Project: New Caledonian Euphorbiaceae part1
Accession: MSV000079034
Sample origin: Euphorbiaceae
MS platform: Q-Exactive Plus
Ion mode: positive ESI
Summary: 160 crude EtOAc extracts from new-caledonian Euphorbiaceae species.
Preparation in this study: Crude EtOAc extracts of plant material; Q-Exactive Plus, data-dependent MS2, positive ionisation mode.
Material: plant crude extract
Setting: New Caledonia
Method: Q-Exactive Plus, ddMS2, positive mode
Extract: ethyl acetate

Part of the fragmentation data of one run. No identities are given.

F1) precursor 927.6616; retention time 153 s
{"MZ": [927.6610],
 "intensity": [1000]}

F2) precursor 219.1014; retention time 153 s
{"MZ": [189.0908, 174.0674, 219.1014, 201.0909, 131.0855, 159.0803, 157.0646, 141.0698, 175.0750, 129.0699],
 "intensity": [1000, 486, 423, 370, 303, 270, 176, 167, 145, 140]}

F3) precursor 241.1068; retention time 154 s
{"MZ": [192.0779, 195.1014, 180.0779, 154.0623, 223.0960, 193.0819, 177.0544, 169.0857, 196.1047, 165.0908],
 "intensity": [1000, 509, 188, 184, 140, 93, 59, 52, 40, 34]}

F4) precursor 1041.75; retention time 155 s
{"MZ": [1041.7478, 1040.7455],
 "intensity": [1000, 889]}

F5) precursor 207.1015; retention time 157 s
{"MZ": [176.0830, 207.1013, 192.0779, 177.0883, 177.0544, 161.0595, 175.0751, 151.0752, 147.0802, 163.0752],
 "intensity": [1000, 821, 141, 101, 98, 91, 56, 40, 39, 35]}

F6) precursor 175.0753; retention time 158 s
{"MZ": [147.0802, 91.0546, 175.0752, 161.0595, 132.0569, 117.0700, 160.0517, 119.0856, 115.0543, 107.0494],
 "intensity": [1000, 696, 691, 342, 269, 224, 192, 177, 133, 108]}

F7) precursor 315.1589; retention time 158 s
{"MZ": [315.1587, 271.1689, 155.0853, 253.1583, 272.1722, 171.0801, 197.0960, 211.1118, 95.0860, 185.0960],
 "intensity": [1000, 838, 156, 110, 85, 51, 36, 35, 25, 25]}

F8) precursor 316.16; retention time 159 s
{"MZ": [271.1689, 316.1621, 272.1723, 155.0853, 253.1582, 171.0802, 156.0887, 197.0959, 211.1112, 254.1618],
 "intensity": [1000, 504, 389, 247, 113, 76, 56, 51, 49, 43]}

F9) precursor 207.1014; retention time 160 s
{"MZ": [176.0829, 207.1013, 192.0779, 161.0593, 177.0878, 177.0547, 184.9691, 63.9275, 175.0749, 119.0493],
 "intensity": [1000, 819, 138, 126, 100, 97, 91, 81, 59, 56]}

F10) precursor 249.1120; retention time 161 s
{"MZ": [161.0596, 161.0959, 189.0908, 63.9597, 159.0804, 249.1112, 81.0339, 131.0853, 105.0337, 175.1118],
 "intensity": [1000, 601, 471, 145, 124, 112, 96, 94, 94, 90]}

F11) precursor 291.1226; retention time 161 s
{"MZ": [249.1125, 231.1020, 291.1237, 187.0757, 216.0784, 159.0808, 170.0727, 171.0804, 250.1152, 189.0911],
 "intensity": [1000, 684, 336, 266, 224, 202, 176, 125, 105, 104]}

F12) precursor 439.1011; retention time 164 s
{"MZ": [114.0916, 201.0521, 244.0352, 187.0368, 243.0273, 167.0717, 146.0334, 212.1666, 191.0006, 147.0804],
 "intensity": [1000, 594, 555, 312, 121, 75, 72, 71, 67, 65]}

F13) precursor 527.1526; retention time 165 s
{"MZ": [302.0757, 231.0622, 217.0469, 114.0914, 219.0621, 248.0648, 303.0795, 176.0441, 287.0501, 527.1531],
 "intensity": [1000, 301, 248, 113, 77, 70, 69, 43, 30, 24]}

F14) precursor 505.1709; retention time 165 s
{"MZ": [251.0908, 208.0727, 181.0491, 279.0858, 114.0913, 165.0544, 247.0604, 207.0762, 180.0766, 137.0597],
 "intensity": [1000, 801, 763, 618, 271, 252, 184, 181, 177, 171]}

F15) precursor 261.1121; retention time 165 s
{"MZ": [201.0907, 219.1013, 189.0906, 186.0673, 159.0804, 261.1084, 141.0696, 169.0642, 202.0944, 131.0856],
 "intensity": [1000, 604, 479, 151, 126, 104, 103, 102, 85, 70]}

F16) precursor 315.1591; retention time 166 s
{"MZ": [315.1587, 271.1691, 269.1534, 185.0961, 191.0338, 173.0959, 253.1583, 69.0702, 95.0856, 241.1576],
 "intensity": [1000, 221, 200, 147, 99, 90, 89, 78, 77, 66]}

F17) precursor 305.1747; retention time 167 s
{"MZ": [287.1636, 305.1749, 199.1114, 157.1010, 131.0854, 269.1530, 185.0958, 171.0803, 155.0853, 214.1348],
 "intensity": [1000, 651, 528, 346, 320, 202, 195, 194, 187, 159]}

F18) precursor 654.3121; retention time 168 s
{"MZ": [291.1224, 249.1115, 292.1266, 114.0914, 231.1017, 85.0288, 205.0465, 291.0895, 167.0704, 71.0497],
 "intensity": [1000, 195, 117, 116, 112, 38, 34, 34, 27, 21]}

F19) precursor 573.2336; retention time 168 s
{"MZ": [291.1225, 249.1118, 231.1013, 114.0915, 292.1253, 187.0751, 167.0699, 216.0778, 219.1014, 232.1043],
 "intensity": [1000, 413, 364, 85, 84, 72, 47, 40, 34, 32]}

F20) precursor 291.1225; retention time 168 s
{"MZ": [249.1118, 231.1013, 291.1225, 187.0751, 216.0779, 159.0802, 170.0726, 189.0905, 171.0800, 204.0776],
 "intensity": [1000, 608, 329, 276, 222, 168, 155, 128, 125, 94]}

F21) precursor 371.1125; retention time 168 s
{"MZ": [105.0337, 189.0544, 123.0441, 161.0594, 185.0593, 85.0288, 177.0545, 213.0545, 159.0441, 175.0749],
 "intensity": [1000, 116, 115, 85, 66, 64, 62, 59, 51, 49]}

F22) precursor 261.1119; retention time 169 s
{"MZ": [201.0908, 219.1013, 189.0908, 186.0674, 141.0697, 159.0803, 169.0645, 202.0940, 261.1106, 174.0675],
 "intensity": [1000, 545, 411, 120, 95, 94, 94, 85, 79, 69]}

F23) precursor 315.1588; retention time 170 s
{"MZ": [315.1584, 271.1687, 253.1583, 159.0802, 173.0962, 201.0910, 185.0958, 171.0803, 227.1414, 155.0847],
 "intensity": [1000, 199, 67, 38, 37, 30, 30, 26, 23, 20]}

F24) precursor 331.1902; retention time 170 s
{"MZ": [313.1793, 171.1166, 114.0914, 295.1692, 225.1631, 213.1272, 197.1325, 314.1829, 211.1113, 183.1168],
 "intensity": [1000, 336, 288, 214, 183, 169, 137, 135, 131, 128]}

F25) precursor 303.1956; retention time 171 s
{"MZ": [303.1951, 273.1845, 255.1740, 121.0651, 274.1879, 185.0962, 114.0916, 161.0959, 272.1733, 173.0965],
 "intensity": [1000, 411, 164, 46, 45, 42, 38, 37, 37, 30]}

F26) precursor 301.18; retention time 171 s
{"MZ": [301.1791, 271.1688, 121.0649, 163.0752, 135.0806, 137.0960, 272.1718, 185.0958, 213.1272, 159.0800],
 "intensity": [1000, 649, 533, 328, 118, 90, 82, 73, 60, 53]}

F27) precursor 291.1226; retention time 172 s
{"MZ": [249.1119, 231.1013, 291.1240, 187.0751, 216.0779, 159.0801, 170.0725, 171.0805, 189.0908, 198.0673],
 "intensity": [1000, 668, 286, 269, 231, 176, 165, 129, 120, 93]}

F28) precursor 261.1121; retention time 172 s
{"MZ": [201.0909, 219.1014, 189.0909, 186.0675, 169.0644, 159.0803, 174.0675, 141.0698, 261.1113, 202.0941],
 "intensity": [1000, 599, 464, 154, 101, 100, 98, 92, 88, 83]}

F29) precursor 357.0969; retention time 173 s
{"MZ": [161.0595, 179.0336, 162.0673, 339.0862, 147.0441, 146.0360, 149.0232, 133.0647, 327.0864, 137.0595],
 "intensity": [1000, 390, 206, 130, 117, 115, 86, 65, 54, 51]}

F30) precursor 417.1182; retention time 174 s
{"MZ": [161.0595, 132.0569, 192.0779, 160.0517, 367.0809, 207.0285, 131.0490, 175.0752, 133.0651, 177.0544],
 "intensity": [1000, 610, 609, 427, 344, 309, 235, 171, 158, 121]}

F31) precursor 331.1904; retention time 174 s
{"MZ": [313.1798, 225.1633, 183.1170, 83.0496, 211.1111, 295.1685, 171.1166, 211.1475, 249.1636, 267.1742],
 "intensity": [1000, 549, 536, 530, 512, 487, 410, 378, 363, 356]}

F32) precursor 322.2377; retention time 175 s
{"MZ": [203.1794, 102.0553, 147.1168, 322.2373, 119.0856, 109.1015, 95.0861, 204.1824, 161.1323, 105.0702],
 "intensity": [1000, 956, 743, 405, 188, 128, 97, 94, 90, 85]}

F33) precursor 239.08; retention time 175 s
{"MZ": [223.0557, 239.0810, 177.0503, 208.0322, 205.0452, 194.0531, 192.0374, 224.0575, 179.0660, 176.0465],
 "intensity": [1000, 873, 587, 446, 412, 392, 318, 245, 230, 166]}

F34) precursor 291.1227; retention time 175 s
{"MZ": [249.1122, 231.1015, 291.1227, 216.0782, 159.0805, 187.0755, 170.0726, 171.0804, 189.0911, 204.0783],
 "intensity": [1000, 751, 369, 266, 257, 256, 214, 156, 123, 116]}

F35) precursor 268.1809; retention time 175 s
{"MZ": [74.0970, 195.0917, 268.1807, 175.1230, 196.0953, 105.0339, 75.1003, 147.0919],
 "intensity": [1000, 452, 127, 118, 36, 36, 19, 12]}

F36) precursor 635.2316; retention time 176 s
{"MZ": [276.0961, 425.1571, 203.0519, 277.1038, 185.0414, 65.0939, 113.0211, 635.2261, 261.0717, 202.0598],
 "intensity": [1000, 309, 297, 277, 149, 143, 134, 130, 65, 47]}

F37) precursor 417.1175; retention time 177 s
{"MZ": [207.0286, 179.0337, 161.0595, 192.0779, 167.0700, 133.0647, 191.0699, 180.0779, 177.0545, 208.0320],
 "intensity": [1000, 700, 306, 225, 167, 92, 86, 68, 55, 54]}

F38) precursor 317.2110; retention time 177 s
{"MZ": [317.2104, 299.2001, 187.1115, 213.1272, 161.0958, 253.1949, 185.1322, 281.1901, 105.0702, 169.1010],
 "intensity": [1000, 955, 472, 458, 347, 283, 271, 270, 267, 259]}

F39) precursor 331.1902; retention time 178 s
{"MZ": [313.1796, 171.1166, 225.1636, 213.1271, 295.1689, 211.1122, 197.1322, 185.1323, 267.1738, 183.1168],
 "intensity": [1000, 350, 275, 197, 184, 163, 151, 148, 141, 118]}

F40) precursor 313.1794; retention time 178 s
{"MZ": [313.1795, 295.1690, 213.1273, 171.1168, 185.1321, 211.1117, 267.1745, 225.1630, 239.1785, 285.1844],
 "intensity": [1000, 157, 140, 136, 102, 101, 60, 53, 47, 44]}

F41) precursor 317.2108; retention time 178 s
{"MZ": [299.1999, 317.2105, 213.1270, 187.1114, 161.0959, 300.2030, 105.0700, 169.1009, 183.1163, 147.0801],
 "intensity": [1000, 953, 681, 597, 498, 413, 406, 379, 363, 355]}

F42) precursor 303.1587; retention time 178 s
{"MZ": [239.1427, 171.0800, 161.0957, 303.1582, 267.1379, 225.1271, 257.1536, 255.1374, 199.1110, 121.0649],
 "intensity": [1000, 385, 362, 293, 281, 241, 241, 234, 215, 214]}

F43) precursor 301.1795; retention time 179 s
{"MZ": [301.1791, 283.1690, 185.0959, 155.0852, 199.1107, 95.0856, 121.0646, 157.1007, 237.1628, 81.0701],
 "intensity": [1000, 121, 44, 39, 27, 24, 14, 14, 13, 12]}

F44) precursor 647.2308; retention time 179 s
{"MZ": [245.0626, 246.0862, 202.0599, 395.1462, 227.0519, 647.2288, 425.1561, 114.0914, 247.0938, 95.0107],
 "intensity": [1000, 293, 273, 151, 103, 79, 44, 43, 39, 34]}

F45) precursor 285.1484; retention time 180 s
{"MZ": [285.1480, 199.0750, 171.0801, 155.0854, 187.0760, 267.1374, 212.1189, 239.1436, 168.9580, 225.0910],
 "intensity": [1000, 340, 332, 261, 130, 98, 95, 83, 78, 70]}

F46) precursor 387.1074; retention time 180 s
{"MZ": [162.0672, 207.0285, 131.0490, 337.0706, 179.0335, 145.0646, 175.0752, 114.0913, 130.0412, 147.0438],
 "intensity": [1000, 842, 819, 486, 452, 302, 292, 259, 249, 203]}

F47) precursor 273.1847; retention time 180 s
{"MZ": [123.0804, 121.0648, 231.1375, 213.1269, 165.1273, 95.0857, 135.1167, 161.0959, 69.0703, 147.0794],
 "intensity": [1000, 485, 472, 456, 85, 84, 74, 66, 60, 59]}

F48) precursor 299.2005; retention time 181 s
{"MZ": [299.1992, 105.0700, 213.1268, 157.1008, 253.1944, 237.1634, 169.1011, 185.1321, 195.1165, 183.1166],
 "intensity": [1000, 286, 260, 233, 225, 224, 215, 210, 194, 183]}

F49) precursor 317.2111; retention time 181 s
{"MZ": [299.2000, 105.0700, 157.1012, 169.1013, 253.1947, 213.1270, 183.1166, 185.1321, 95.0857, 159.0803],
 "intensity": [1000, 439, 356, 343, 328, 321, 319, 319, 303, 298]}

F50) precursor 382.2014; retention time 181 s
{"MZ": [336.1954, 253.1582, 119.0855, 266.1171, 155.0852, 282.1485, 299.1637, 242.1169, 318.1852, 225.1635],
 "intensity": [1000, 602, 591, 378, 348, 310, 275, 230, 223, 189]}

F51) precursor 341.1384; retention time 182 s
{"MZ": [137.0595, 291.1010, 114.0915, 271.0966, 263.1053, 187.0750, 270.0875, 239.0705, 189.0901, 211.0753],
 "intensity": [1000, 720, 525, 409, 354, 328, 303, 266, 230, 176]}

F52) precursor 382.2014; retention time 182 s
{"MZ": [336.1952, 119.0855, 253.1584, 337.1986, 155.0852, 266.1170, 282.1483, 254.1618, 299.1636, 242.1171],
 "intensity": [1000, 759, 668, 533, 401, 358, 347, 255, 244, 230]}

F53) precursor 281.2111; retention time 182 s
{"MZ": [203.1791, 147.1166, 149.1323, 109.1013, 95.0858, 119.0857, 107.0856, 123.1165, 105.0699, 133.1009],
 "intensity": [1000, 969, 476, 419, 396, 359, 344, 305, 305, 235]}

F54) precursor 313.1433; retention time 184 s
{"MZ": [269.1531, 313.1429, 155.0851, 270.1566, 254.1292, 171.0804, 183.0807, 151.0386, 227.1435, 181.1013],
 "intensity": [1000, 829, 150, 107, 60, 32, 26, 24, 24, 23]}

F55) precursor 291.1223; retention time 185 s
{"MZ": [249.1115, 231.1014, 291.1219, 137.0594, 216.0778, 187.0753, 159.0801, 185.1323, 189.0907, 143.0853],
 "intensity": [1000, 657, 404, 396, 312, 284, 207, 162, 147, 146]}

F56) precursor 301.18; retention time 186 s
{"MZ": [301.1758, 283.1685, 177.0541, 271.1667, 186.0992, 157.1010, 149.0596, 185.0957, 95.0856, 121.0646],
 "intensity": [1000, 555, 125, 119, 84, 81, 79, 71, 69, 69]}

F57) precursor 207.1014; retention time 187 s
{"MZ": [189.0906, 161.0958, 207.1012, 190.0939, 184.9691, 119.0492, 179.0700, 105.0700, 115.9639, 162.0990],
 "intensity": [1000, 340, 199, 80, 40, 32, 30, 26, 26, 25]}

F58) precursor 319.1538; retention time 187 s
{"MZ": [273.1479, 259.1332, 319.1528, 213.1269, 231.1374, 227.1427, 181.0490, 255.1378, 245.1535, 189.0907],
 "intensity": [1000, 304, 291, 265, 242, 216, 188, 180, 171, 161]}

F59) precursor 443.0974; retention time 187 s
{"MZ": [387.1068, 383.0755, 443.0968, 327.0857, 355.0806, 400.0784, 415.1016, 384.0814, 388.1104, 359.1124],
 "intensity": [1000, 673, 455, 428, 300, 238, 158, 143, 123, 117]}

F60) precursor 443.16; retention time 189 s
{"MZ": [387.1070, 383.0757, 327.0859, 355.0807, 400.0782, 415.1018, 384.0812, 388.1109, 218.0571, 359.1115],
 "intensity": [1000, 662, 470, 312, 228, 159, 152, 148, 122, 108]}

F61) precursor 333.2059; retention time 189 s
{"MZ": [315.1950, 229.1227, 316.1997, 163.0751, 173.0959, 201.1273, 333.2055, 121.0649, 271.1690, 247.0960],
 "intensity": [1000, 112, 101, 75, 73, 73, 63, 59, 58, 57]}

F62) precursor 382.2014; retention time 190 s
{"MZ": [299.1639, 336.1954, 253.1584, 225.1634, 255.1742, 119.0856, 306.1852, 300.1678, 242.1170, 95.0858],
 "intensity": [1000, 725, 481, 225, 173, 145, 129, 128, 125, 116]}

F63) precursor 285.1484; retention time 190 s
{"MZ": [285.1483, 239.1425, 267.1382, 211.1483, 253.0859, 197.0952, 171.0801, 257.1531, 225.0917, 252.1142],
 "intensity": [1000, 216, 179, 120, 106, 106, 98, 79, 71, 55]}

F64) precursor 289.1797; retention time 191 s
{"MZ": [289.1794, 185.0958, 135.0439, 161.0959, 121.1012, 175.0752, 173.0958, 253.1581, 187.1115, 199.1116],
 "intensity": [1000, 130, 65, 41, 25, 25, 17, 15, 14, 11]}

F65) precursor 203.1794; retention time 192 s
{"MZ": [203.1792, 147.1166, 105.0700, 119.0856, 133.1011, 95.0858, 109.1013, 161.1323, 81.0703, 107.0857],
 "intensity": [1000, 916, 785, 552, 505, 474, 423, 378, 230, 221]}

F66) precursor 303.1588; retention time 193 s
{"MZ": [303.1584, 151.0387, 145.0645, 151.1114, 201.0907, 109.1013, 137.0959, 257.1523, 173.0960, 217.0860],
 "intensity": [1000, 558, 153, 115, 109, 102, 81, 65, 58, 56]}

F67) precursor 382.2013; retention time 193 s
{"MZ": [336.1953, 299.1637, 253.1581, 242.1171, 212.1066, 119.0855, 224.1067, 318.1847, 266.1174, 306.1852],
 "intensity": [1000, 526, 514, 425, 422, 317, 197, 162, 136, 132]}

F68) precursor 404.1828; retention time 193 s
{"MZ": [404.1827, 321.1455, 114.0912, 209.0437, 83.0859, 322.1490, 81.0702, 363.1364, 109.1014, 123.0440],
 "intensity": [1000, 219, 29, 25, 25, 23, 9, 7, 7, 7]}

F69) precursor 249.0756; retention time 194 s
{"MZ": [81.0339, 105.0337, 109.0286, 69.0340, 249.0755, 53.0392, 99.0443, 123.0440, 97.0287, 161.0594],
 "intensity": [1000, 901, 417, 201, 85, 68, 63, 61, 57, 52]}

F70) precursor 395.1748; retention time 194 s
{"MZ": [98.0967, 311.1168, 182.1538, 225.1093, 312.1196, 99.0999, 96.0810, 395.1753, 294.0896, 85.0652],
 "intensity": [1000, 486, 149, 109, 39, 26, 26, 24, 20, 18]}

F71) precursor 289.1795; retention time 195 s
{"MZ": [289.1793, 185.0959, 135.0439, 121.1011, 161.0960, 175.0748, 187.1118, 181.1010, 271.1680, 169.1003],
 "intensity": [1000, 121, 114, 42, 41, 27, 25, 20, 20, 20]}

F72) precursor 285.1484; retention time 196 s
{"MZ": [171.0802, 285.1482, 239.1427, 172.0836, 99.0808, 199.1116, 197.0958, 185.0958, 253.0854, 210.1039],
 "intensity": [1000, 170, 142, 62, 61, 45, 37, 23, 17, 10]}

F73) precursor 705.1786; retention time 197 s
{"MZ": [317.0626, 105.0336, 177.0156, 123.0440, 281.0421, 249.0751, 167.0313, 289.0667, 318.0673, 145.0259],
 "intensity": [1000, 464, 458, 205, 73, 72, 65, 57, 56, 48]}

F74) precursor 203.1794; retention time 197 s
{"MZ": [203.1791, 147.1165, 105.0700, 119.0854, 95.0857, 133.1010, 109.1012, 161.1321, 81.0703, 107.0856],
 "intensity": [1000, 890, 583, 509, 494, 485, 415, 333, 268, 239]}

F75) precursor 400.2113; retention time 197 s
{"MZ": [299.2000, 269.1531, 299.1637, 253.1945, 327.1947, 281.1893, 309.1840, 297.1483, 225.1634, 114.0914],
 "intensity": [1000, 596, 554, 549, 513, 404, 382, 325, 321, 287]}

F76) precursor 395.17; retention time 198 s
{"MZ": [98.0967, 311.1168, 182.1538, 312.1199, 99.1002, 114.0916, 96.0812, 225.1095, 294.0893, 57.0705],
 "intensity": [1000, 574, 157, 42, 32, 28, 28, 26, 19, 18]}

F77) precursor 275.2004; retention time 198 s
{"MZ": [133.1010, 275.2004, 105.0701, 147.1167, 119.0856, 91.0546, 81.0702, 93.0702, 145.1010, 107.0858],
 "intensity": [1000, 985, 858, 779, 664, 449, 405, 401, 398, 367]}

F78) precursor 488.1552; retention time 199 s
{"MZ": [209.0442, 207.0651, 443.0962, 221.0441, 210.0480, 206.0572, 193.0494, 208.0682, 163.0386, 444.0976],
 "intensity": [1000, 642, 185, 151, 57, 56, 44, 42, 39, 33]}

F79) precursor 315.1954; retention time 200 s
{"MZ": [297.1847, 173.0959, 315.1948, 211.1116, 169.1011, 159.0802, 157.1010, 145.1009, 105.0700, 199.1116],
 "intensity": [1000, 507, 426, 356, 355, 354, 343, 327, 311, 296]}

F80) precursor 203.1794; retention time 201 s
{"MZ": [147.1166, 203.1792, 105.0701, 119.0856, 95.0858, 133.1011, 109.1013, 161.1323, 107.0857, 121.1012],
 "intensity": [1000, 777, 334, 313, 233, 196, 180, 170, 130, 128]}

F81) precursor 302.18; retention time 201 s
{"MZ": [271.1689, 302.1827, 272.1722, 157.1010, 155.0853, 161.0959, 185.0958, 158.1043, 283.1687, 225.1635],
 "intensity": [1000, 516, 336, 155, 49, 43, 37, 29, 26, 24]}

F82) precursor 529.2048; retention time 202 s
{"MZ": [454.1596, 529.2051, 439.1355, 436.1491, 424.1480, 455.1638, 453.1517, 425.1544, 421.1273, 440.1367],
 "intensity": [1000, 551, 549, 312, 237, 182, 163, 151, 134, 91]}

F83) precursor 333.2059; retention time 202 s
{"MZ": [315.1954, 185.0961, 333.2052, 213.1270, 187.1117, 145.1011, 199.1115, 157.1011, 171.1164, 173.0961],
 "intensity": [1000, 476, 349, 293, 263, 202, 185, 168, 166, 159]}

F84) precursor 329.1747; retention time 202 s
{"MZ": [171.1167, 213.1273, 311.1636, 329.1741, 283.1693, 241.1585, 195.1168, 227.1428, 223.1472, 269.1518],
 "intensity": [1000, 853, 696, 619, 584, 406, 350, 346, 321, 287]}

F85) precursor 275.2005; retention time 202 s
{"MZ": [275.1999, 133.1011, 105.0701, 147.1168, 119.0857, 81.0703, 91.0545, 145.1011, 93.0702, 107.0856],
 "intensity": [1000, 988, 887, 860, 767, 504, 455, 424, 391, 387]}

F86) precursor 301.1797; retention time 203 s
{"MZ": [301.1794, 271.1689, 161.0958, 157.1009, 272.1724, 63.9098, 155.0852, 283.1689, 185.0961, 183.1166],
 "intensity": [1000, 591, 101, 67, 66, 53, 30, 26, 17, 13]}

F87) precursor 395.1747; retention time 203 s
{"MZ": [98.0967, 311.1169, 182.1536, 225.1096, 312.1188, 96.0809, 114.0919, 99.1001, 395.1714, 294.0891],
 "intensity": [1000, 512, 161, 103, 35, 24, 24, 14, 13, 12]}

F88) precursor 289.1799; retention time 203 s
{"MZ": [289.1794, 185.0958, 135.0440, 253.1579, 121.1014, 161.0598, 187.1116, 173.0955, 161.0960, 95.0858],
 "intensity": [1000, 150, 103, 32, 23, 22, 18, 16, 15, 15]}

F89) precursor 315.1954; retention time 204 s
{"MZ": [297.1844, 173.0959, 315.1952, 157.1008, 211.1112, 169.1008, 159.0801, 199.1111, 213.1271, 147.0804],
 "intensity": [1000, 581, 538, 366, 365, 351, 341, 341, 319, 313]}

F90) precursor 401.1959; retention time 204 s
{"MZ": [297.1844, 279.1739, 343.1899, 291.1738, 309.1844, 325.1794, 281.1896, 95.0858, 337.1794, 263.1790],
 "intensity": [1000, 813, 810, 544, 480, 412, 379, 313, 285, 278]}

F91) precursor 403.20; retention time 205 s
{"MZ": [298.1876, 344.1934, 280.1773, 310.1877, 292.1774, 326.1826, 282.1926, 95.0858, 264.1822, 338.1827],
 "intensity": [1000, 790, 790, 535, 495, 478, 387, 350, 302, 293]}

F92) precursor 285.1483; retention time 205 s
{"MZ": [201.0908, 267.1375, 252.1140, 173.0596, 229.0857, 285.1483, 63.0002, 163.0386, 202.0943, 239.1426],
 "intensity": [1000, 546, 196, 113, 103, 93, 82, 77, 69, 62]}

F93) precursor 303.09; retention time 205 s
{"MZ": [229.0856, 167.0336, 163.0387, 107.0493, 257.0802, 181.0492, 272.1725, 230.0889, 135.0440, 285.0756],
 "intensity": [1000, 892, 760, 658, 290, 114, 104, 81, 81, 72]}

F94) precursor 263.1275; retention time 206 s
{"MZ": [175.0751, 171.0802, 143.0853, 203.1064, 177.0908, 176.0785, 128.0618, 172.0833, 188.0830, 144.0883],
 "intensity": [1000, 494, 360, 182, 167, 64, 43, 34, 31, 21]}

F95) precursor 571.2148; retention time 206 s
{"MZ": [571.2130, 425.1562, 407.1456, 114.0912, 537.0658, 409.6534, 82.9386, 116.8952, 404.7605, 532.6908],
 "intensity": [1000, 248, 84, 52, 42, 40, 39, 38, 38, 37]}

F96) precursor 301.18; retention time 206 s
{"MZ": [301.1793, 271.1689, 161.0956, 187.0755, 157.1008, 255.1383, 63.9153, 272.1721, 213.1266, 283.1699],
 "intensity": [1000, 242, 51, 41, 39, 39, 34, 23, 21, 20]}

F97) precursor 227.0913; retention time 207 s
{"MZ": [195.0650, 168.0779, 153.0544, 152.0830, 212.0675, 196.0683, 137.0596, 152.0469, 211.0599, 180.1747],
 "intensity": [1000, 699, 240, 203, 91, 67, 52, 48, 45, 41]}

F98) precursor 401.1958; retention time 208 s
{"MZ": [297.1842, 343.1898, 309.1843, 355.1902, 279.1739, 325.1794, 281.1895, 291.1738, 95.0857, 263.1792],
 "intensity": [1000, 805, 748, 717, 617, 403, 395, 384, 367, 355]}

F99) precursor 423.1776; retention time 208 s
{"MZ": [423.1774, 114.0918, 393.8611, 79.0858, 105.0687],
 "intensity": [1000, 20, 11, 11, 10]}

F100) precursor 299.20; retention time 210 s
{"MZ": [225.1269, 213.1271, 299.2001, 211.1113, 187.1115, 281.1893, 147.0803, 173.0959, 111.0806, 226.1305],
 "intensity": [1000, 493, 375, 270, 265, 169, 152, 146, 111, 109]}

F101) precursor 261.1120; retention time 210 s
{"MZ": [201.0907, 158.0724, 173.0958, 233.0803, 191.0701, 202.0940, 261.1090, 183.0803, 170.0726, 141.0697],
 "intensity": [1000, 215, 107, 94, 92, 90, 83, 48, 35, 34]}

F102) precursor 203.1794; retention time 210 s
{"MZ": [203.1792, 147.1166, 95.0858, 109.1013, 81.0703, 107.0857, 105.0700, 133.1010, 119.0855, 161.1322],
 "intensity": [1000, 720, 573, 389, 369, 348, 327, 302, 279, 246]}

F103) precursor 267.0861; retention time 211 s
{"MZ": [267.0858, 237.0388, 252.0621, 225.1270, 219.0284, 223.0596, 206.0571, 221.0439, 188.0465, 238.0421],
 "intensity": [1000, 994, 406, 384, 340, 144, 137, 117, 87, 74]}

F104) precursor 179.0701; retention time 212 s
{"MZ": [161.0594, 133.0646, 179.0701, 151.0751, 162.0627, 105.0700, 174.9847, 155.9746, 134.0680, 134.9557],
 "intensity": [1000, 430, 298, 79, 64, 52, 24, 22, 21, 18]}

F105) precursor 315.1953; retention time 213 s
{"MZ": [297.1844, 171.1165, 251.1789, 209.1323, 185.1321, 211.1478, 279.1736, 95.0858, 227.1789, 195.1169],
 "intensity": [1000, 391, 302, 292, 260, 239, 186, 171, 163, 150]}

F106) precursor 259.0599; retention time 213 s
{"MZ": [259.0597, 244.0363, 203.0700, 245.0435, 231.0648, 229.0128, 175.0751, 216.0411, 204.0732, 213.0545],
 "intensity": [1000, 611, 358, 266, 183, 122, 54, 38, 29, 26]}

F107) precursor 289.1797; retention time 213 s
{"MZ": [137.0596, 165.1272, 203.1064, 163.0752, 161.0961, 187.1119, 147.0802, 123.1169, 191.1065, 211.1113],
 "intensity": [1000, 852, 765, 405, 193, 155, 107, 105, 100, 99]}

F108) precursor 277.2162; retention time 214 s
{"MZ": [93.0702, 277.2160, 81.0704, 107.0857, 67.0548, 95.0858, 79.0546, 135.1167, 121.1012, 133.1011],
 "intensity": [1000, 693, 658, 636, 563, 539, 503, 460, 452, 321]}

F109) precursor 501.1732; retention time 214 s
{"MZ": [276.0966, 273.1457, 189.0519, 261.0732, 255.1355, 114.0916, 277.1011, 401.1935, 231.0626, 275.0889],
 "intensity": [1000, 326, 254, 151, 122, 106, 78, 59, 46, 22]}

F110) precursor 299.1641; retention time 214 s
{"MZ": [299.1639, 255.1741, 185.0960, 199.1116, 253.1581, 171.1162, 157.1008, 169.1009, 211.1116, 225.1626],
 "intensity": [1000, 163, 64, 33, 26, 23, 23, 22, 21, 19]}

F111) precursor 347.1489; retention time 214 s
{"MZ": [183.0803, 283.1327, 201.0905, 187.0750, 241.1218, 155.0852, 81.0703, 270.1245, 200.0831, 269.1180],
 "intensity": [1000, 838, 643, 426, 338, 313, 297, 297, 283, 268]}

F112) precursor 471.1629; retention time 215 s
{"MZ": [276.0963, 189.0519, 261.0728, 277.1007, 201.0519, 247.0937, 275.0884, 114.0917, 187.0360],
 "intensity": [1000, 182, 136, 102, 43, 36, 26, 21, 10]}

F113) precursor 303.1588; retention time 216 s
{"MZ": [201.0907, 243.1376, 183.0802, 189.0909, 187.0751, 260.1040, 161.0958, 225.1273, 261.1115, 200.0829],
 "intensity": [1000, 573, 484, 320, 283, 261, 237, 224, 212, 179]}

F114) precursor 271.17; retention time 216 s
{"MZ": [271.1689, 253.1585, 147.0802, 211.1115, 161.0959, 187.1114, 173.0960, 225.1269, 197.0957, 171.0799],
 "intensity": [1000, 614, 602, 527, 517, 410, 378, 361, 339, 315]}

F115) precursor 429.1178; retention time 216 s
{"MZ": [162.0673, 131.0491, 191.0699, 337.0699, 163.0387, 205.0491, 207.0287, 145.0648, 179.0699, 192.0782],
 "intensity": [1000, 981, 625, 624, 524, 335, 302, 260, 244, 241]}

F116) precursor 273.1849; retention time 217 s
{"MZ": [273.1846, 131.0855, 157.1011, 187.0752, 255.1742, 171.1167, 145.1010, 143.0854, 95.0858, 227.1790],
 "intensity": [1000, 167, 150, 111, 86, 39, 26, 20, 16, 16]}

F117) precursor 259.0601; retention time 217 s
{"MZ": [259.0598, 244.0363, 203.0701, 231.0649, 229.0127, 245.0423, 175.0748, 216.0417, 213.0544, 133.0647],
 "intensity": [1000, 616, 378, 186, 125, 105, 51, 43, 35, 32]}

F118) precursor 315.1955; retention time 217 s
{"MZ": [297.1846, 171.1167, 209.1323, 251.1792, 185.1322, 211.1478, 95.0859, 183.1166, 157.1010, 213.0912],
 "intensity": [1000, 386, 333, 238, 226, 199, 193, 159, 154, 151]}
